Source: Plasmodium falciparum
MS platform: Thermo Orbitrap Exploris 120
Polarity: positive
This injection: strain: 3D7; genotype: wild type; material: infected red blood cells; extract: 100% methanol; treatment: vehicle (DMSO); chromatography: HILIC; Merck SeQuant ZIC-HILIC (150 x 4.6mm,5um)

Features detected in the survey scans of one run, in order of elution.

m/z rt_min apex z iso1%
100.112 1.19 5.5e5 - -
75.613 1.33 9.6e5 - -
144.982 1.41 1.9e6 - -
88.076 1.41 9.2e5 - -
146.980 1.41 8.8e5 - -
209.165 1.41 6.0e5 - -
227.169 1.41 3.6e5 - -
315.300 1.41 3.3e5 - -
100.112 1.42 4.5e5 - -
679.473 1.44 3.6e5 - -
75.613 1.55 1.0e6 - -
679.550 1.55 4.0e5 - -
340.775 1.55 2.1e5 - -
144.982 1.61 1.8e6 - -
227.169 1.61 2.8e5 - -
100.112 1.64 5.8e5 - -
95.060 1.64 4.6e5 - -
144.982 1.74 1.6e6 - -
88.076 1.74 9.0e5 - -
118.086 1.74 7.3e5 - -
227.168 1.76 3.4e5 - -
171.113 1.78 1.5e6 - -
340.246 1.78 4.6e5 2 43
186.124 1.81 3.5e5 - -
227.169 1.84 4.1e5 - -
679.481 1.84 3.7e5 1 47
146.980 1.85 8.8e5 - -
81.045 1.87 2.3e6 - -
118.086 1.87 7.4e5 - -
166.089 1.87 3.3e5 - -
144.982 1.88 1.7e6 - -
90.091 1.88 1.6e6 - -
117.139 1.88 1.1e6 1 8
88.076 1.93 8.8e5 - -
171.113 1.96 1.5e6 - -
227.677 1.97 1.4e6 - -
75.613 1.97 9.5e5 - -
453.364 1.97 7.3e5 1 22
340.273 1.97 4.3e5 - -
88.076 1.99 9.3e5 - -
